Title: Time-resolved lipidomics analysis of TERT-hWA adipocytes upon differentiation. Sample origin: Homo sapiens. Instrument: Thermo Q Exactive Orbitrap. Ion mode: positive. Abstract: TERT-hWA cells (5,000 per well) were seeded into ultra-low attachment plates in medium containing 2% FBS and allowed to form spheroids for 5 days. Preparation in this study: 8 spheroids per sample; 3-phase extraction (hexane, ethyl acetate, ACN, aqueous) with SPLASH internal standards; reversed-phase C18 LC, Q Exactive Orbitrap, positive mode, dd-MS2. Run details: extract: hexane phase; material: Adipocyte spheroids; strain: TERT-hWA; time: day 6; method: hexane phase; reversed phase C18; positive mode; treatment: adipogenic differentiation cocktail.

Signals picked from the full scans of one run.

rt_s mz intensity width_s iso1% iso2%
1464 430.2442 1.4e5 256 - -
1464 339.1784 5.5e4 61 - -
1464 514.8763 5.3e4 16 - -
1467 317.1154 1.7e5 254 - -
1467 965.8519 1.5e5 27 69 -
1467 355.1733 5.8e4 16 - -
1467 316.2122 5.2e4 59 - -
1467 310.2006 5.2e4 70 - -
1469 279.1803 5.6e4 75 - -
1469 606.7880 5.5e4 51 - -
1469 289.1414 4.6e4 45 - -
1472 346.0322 4.8e4 43 - -
1475 352.2339 5.8e4 104 - -
1477 672.7786 5.2e4 32 - -
1480 934.8811 9.6e4 24 69 -
1480 384.3476 4.1e4 32 - -
1482 886.7674 5.8e4 64 - -
1485 305.2456 6.3e4 88 - -
1485 787.8424 6.2e4 166 - -
1485 939.8356 5.6e4 13 - -
1485 601.4723 4.9e4 51 - -
1485 334.3318 4.8e4 21 - -
1485 276.1446 4.3e4 11 - -
1488 906.8246 6.8e4 109 - -
1488 680.8670 5.5e4 45 - -
1488 310.9133 5.4e4 32 - -
1488 594.6027 5.3e4 35 - -
1488 463.1318 5.2e4 42 - -
1488 380.2286 4.7e4 13 - -
1490 536.8035 6.3e4 225 - -
1493 832.2419 5.3e4 75 - -
1493 322.2230 4.5e4 16 - -
1496 420.9687 8.6e4 371 - -
1496 381.3414 5.9e4 152 - -
1496 329.2107 4.1e4 13 - -
1498 310.2007 5.8e4 21 - -
1498 272.2588 5.2e4 85 - -
1501 520.4376 5.7e4 29 - -
1501 329.2304 5.6e4 32 - -
1501 283.1755 5.3e4 69 - -
1501 291.1568 5.2e4 69 - -
1504 355.1734 5.8e4 111 - -
1507 316.2122 5.6e4 72 - -
1507 628.1939 5.1e4 75 - -
1507 353.1940 4.6e4 27 - -
1509 300.1810 5.6e4 45 - -
1509 263.1633 4.4e4 21 - -
1512 295.9427 4.8e4 56 - -
1515 300.2170 5.6e4 178 - -
1515 402.3583 5.5e4 64 - -
1515 556.9442 5.5e4 151 - -
1515 631.8098 4.8e4 45 - -
1517 563.8223 5.9e4 77 - -
1517 670.8383 5.6e4 88 - -
1517 289.1777 5.1e4 37 - -
1520 988.9282 2.0e5 19 67 -
1520 335.1749 7.2e4 259 - -
1520 538.1639 5.8e4 64 - -
1520 300.2537 5.0e4 29 - -
1520 338.3420 4.1e4 19 - -
1523 993.8834 9.8e4 19 - -
1523 513.3719 8.8e4 574 - -
1523 680.8670 6.6e4 103 - -
1523 387.1361 5.0e4 61 - -
1525 538.1464 5.7e4 61 - -
1528 310.9133 5.2e4 13 - -
1531 460.3064 5.0e4 56 - -
1531 267.2686 4.6e4 24 - -
1531 307.1521 4.5e4 29 - -
1533 962.9127 8.2e4 16 71 -
1533 567.8929 5.6e4 37 - -
1533 380.2284 5.0e4 13 - -
1536 276.1809 6.2e4 131 - -
1536 341.0938 5.9e4 131 - -
1536 524.3963 4.6e4 29 - -
1538 330.2641 4.8e4 75 - -
1541 601.4723 6.3e4 45 - -
1541 272.2225 5.8e4 99 - -
1544 422.3269 1.5e5 590 - -
1544 339.1784 5.1e4 34 - -
1544 328.2486 4.6e4 19 - -
1546 268.1992 5.1e4 26 - -
1549 672.5260 5.6e4 19 - -
1549 374.3271 5.6e4 93 - -
1552 399.1785 5.4e4 42 - -
1552 421.8890 4.7e4 24 - -
1554 305.1724 5.6e4 64 - -
1557 341.2670 6.1e4 13 - -
1557 322.2957 5.4e4 77 - -
1557 312.3629 5.0e4 53 - -
1560 288.2172 5.9e4 231 - -
1560 305.2456 5.5e4 45 - -
1562 604.7908 6.3e4 177 - -
1562 555.1776 5.4e4 45 - -
1562 336.2384 5.2e4 34 - -
1565 353.2302 5.4e4 63 - -
1568 264.9287 5.5e4 32 - -
1568 520.4374 5.3e4 53 - -
1568 409.9188 4.7e4 13 - -
1570 330.2641 6.0e4 21 - -
